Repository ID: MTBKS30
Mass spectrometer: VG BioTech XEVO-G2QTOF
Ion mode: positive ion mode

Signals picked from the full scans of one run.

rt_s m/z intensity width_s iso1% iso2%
479 268.177 6.2e2 2 - -
480 979.509 9.7e2 1 - -
480 296.120 6.6e2 2 - -
480 437.270 1.1e3 3 31 -
480 517.342 6.5e2 1 - -
481 509.225 8.4e2 1 - -
486 183.081 1.3e3 4 - -
487 431.221 1.2e3 3 - -
488 467.242 1.9e3 3 28 -
488 473.313 6.3e2 1 - -
488 500.336 7.8e2 2 33 -
488 451.238 6.8e2 1 - -
489 451.243 7.0e2 2 - -
489 438.273 6.4e2 2 - -
489 500.345 8.1e2 1 - -
489 472.304 1.5e3 2 - -
489 498.324 8.4e2 1 - -
489 437.268 1.9e3 3 - -
489 419.257 1.1e3 3 23 -
490 514.321 6.6e2 1 - -
490 472.302 1.2e3 2 - -
490 451.247 1.0e3 1 30 -
490 491.229 9.9e2 3 29 -
490 507.212 9.8e2 2 - -
490 498.321 9.5e2 2 - -
490 454.269 7.2e2 2 - -
491 514.312 1.7e3 1 - -
491 486.285 2.3e3 3 35 13
491 307.224 8.9e2 1 - -
491 283.170 2.0e3 4 - -
491 451.243 7.8e2 2 - -
491 169.086 7.7e2 4 - -
491 437.271 1.2e3 1 33 -
491 469.284 9.6e2 1 - -
491 470.287 1.4e3 3 29 -
491 265.159 1.5e3 4 - -
491 307.227 1.4e3 4 35 -
492 498.322 1.0e3 3 - -
492 470.297 1.0e3 1 - -
492 514.314 1.4e3 3 - -
492 454.264 8.2e2 2 - -
492 215.180 1.3e3 4 - -
492 469.275 1.8e3 3 - -
492 491.210 6.3e2 1 - -
493 486.279 1.5e3 1 - -
493 470.280 8.8e2 1 - -
493 491.220 7.3e2 4 - -
494 525.252 1.0e3 1 - -
494 283.167 1.0e3 1 - -
494 469.263 6.2e2 1 - -
494 269.190 6.7e2 3 18 -
494 486.299 7.1e2 1 - -
495 258.279 1.4e3 4 - -
496 525.248 7.5e2 1 - -
496 184.986 6.7e2 6 - -
496 233.188 6.3e2 1 - -
497 258.281 9.8e2 1 - -
497 285.184 6.5e2 3 - -
497 325.240 6.5e2 1 - -
498 437.267 6.6e2 1 - -
502 367.150 2.3e3 4 - -
502 497.309 1.7e3 4 33 -
502 694.399 1.1e3 3 45 -
502 659.364 8.1e2 1 60 -
503 715.327 1.2e3 3 - -
503 368.146 1.2e3 1 28 9
503 354.272 1.9e3 4 24 -
503 705.334 6.4e2 2 52 -
503 261.222 2.2e3 4 - -
503 335.258 1.9e3 3 - -
503 659.359 1.1e3 2 - -
503 367.651 8.0e2 3 - -
503 498.322 6.3e2 1 - -
504 243.210 7.3e2 2 - -
505 715.333 1.0e3 2 - -
505 694.412 6.8e2 1 - -
505 354.275 1.4e3 1 - -
508 335.261 1.5e3 1 - -
509 491.222 7.2e2 1 28 -
509 184.985 6.4e2 1 - -
509 335.258 2.0e3 5 - -
509 417.242 1.9e3 4 - -
509 435.253 1.5e3 5 35 -
509 499.325 6.5e2 2 - -
510 184.989 6.6e2 0 - -
510 492.271 6.9e2 0 - -
511 498.321 1.6e3 6 - -
511 491.218 7.8e2 3 - -
511 470.286 7.0e2 1 39 -
512 492.269 1.1e3 1 33 -
512 452.242 7.9e2 2 - -
512 452.234 6.2e2 1 - -
513 417.240 8.2e2 2 - -
513 435.255 6.4e2 2 - -
513 267.176 8.5e2 3 - -
514 184.986 7.7e2 6 - -
516 353.271 7.3e2 3 - -
516 139.989 6.3e2 7 - -
517 184.983 6.7e2 1 - -
517 275.202 7.0e2 3 - -
518 184.985 7.5e2 2 - -
518 293.213 1.1e3 3 - -
519 293.217 9.2e2 1 - -
519 476.280 6.9e2 1 35 -
519 518.319 9.5e2 1 - -
520 469.263 7.9e2 4 - -
520 476.278 7.3e2 3 - -
520 469.256 9.9e2 1 - -
521 437.270 7.2e2 4 - -
524 111.520 6.3e2 1 - -
526 518.313 6.3e2 1 - -
527 139.988 7.1e2 7 - -
528 455.276 6.2e2 2 - -
529 111.522 6.9e2 6 - -
529 184.988 7.6e2 1 - -
529 382.197 6.6e2 2 - -
538 139.989 8.4e2 10 - -
542 498.326 7.3e2 1 - -
544 90.508 6.3e2 2 - -
545 284.331 6.2e2 2 - -
546 90.507 7.3e2 2 - -
546 337.275 1.8e3 4 - -
546 184.987 8.8e2 4 - -
548 288.634 8.2e2 3 40 -
548 139.989 7.3e2 1 - -
548 452.238 7.2e2 2 - -
550 286.126 6.4e2 1 - -
550 543.288 9.1e2 0 - -
550 498.316 1.0e3 3 25 -
551 243.211 1.5e3 3 - -
551 543.281 1.3e3 3 - -
551 560.377 1.0e3 3 - -
551 532.349 1.8e3 4 32 -
552 532.344 1.8e3 1 32 -
552 544.279 7.7e2 4 54 -
552 543.785 8.9e2 3 47 -
552 543.292 7.8e2 1 - -
552 560.392 6.5e2 1 27 23
553 243.213 1.1e3 2 - -
553 286.125 9.3e2 4 - -
553 521.341 1.6e3 1 - -
553 184.989 6.8e2 1 - -
553 532.357 6.7e2 1 - -
553 498.309 6.3e2 2 - -
554 497.310 1.7e3 2 - -
554 543.280 6.2e2 1 - -
554 335.258 1.6e3 1 - -
555 184.986 9.3e2 5 - -
555 497.320 8.9e2 0 - -
555 354.269 1.5e3 1 - -
557 478.293 1.0e3 4 - -
557 520.347 1.1e3 1 - -
561 521.350 6.4e2 2 - -
561 465.262 6.6e2 5 - -
564 111.522 7.2e2 4 - -
569 139.989 7.3e2 16 - -
569 312.262 6.5e2 3 - -
574 90.507 6.7e2 4 - -
577 354.410 1.0e3 4 - -
585 311.258 7.7e2 4 - -
586 184.984 6.3e2 1 - -
588 454.294 6.4e2 2 - -
590 90.507 8.0e2 15 - -
591 311.259 6.4e2 4 - -
591 496.340 1.8e3 4 - -
594 522.355 1.6e3 4 - -
596 111.522 6.9e2 13 - -
596 184.983 6.4e2 1 - -
597 522.359 8.0e2 1 - -
599 421.274 8.5e2 4 - -
601 644.235 1.0e3 1 - -
601 621.267 1.4e3 2 - -
602 673.214 1.4e3 1 - -
602 691.226 8.4e2 1 - -
602 621.276 1.4e3 1 49 -
602 669.257 8.3e2 2 - -
602 642.247 7.2e2 2 - -
602 659.224 1.3e3 3 - -
602 673.231 9.2e2 1 - -
602 658.223 1.8e3 2 - -
602 642.233 1.6e3 2 - -
602 645.251 6.4e2 1 - -
603 673.216 1.5e3 2 - -
603 674.216 1.1e3 2 - -
603 675.226 1.7e3 2 - -
603 691.226 1.2e3 1 - -
603 676.238 8.3e2 3 - -
603 658.225 1.4e3 2 - -
603 687.235 9.2e2 2 - -
603 669.263 6.9e2 2 - -
604 642.234 8.8e2 1 - -
604 675.235 8.5e2 2 - -
604 637.265 6.5e2 2 - -
607 149.024 1.5e3 4 - -
608 90.507 8.4e2 7 - -
610 184.986 1.2e3 31 - -
611 139.989 9.8e2 11 - -
612 111.522 8.3e2 4 - -
613 283.264 7.0e2 1 - -
614 90.507 7.5e2 1 - -
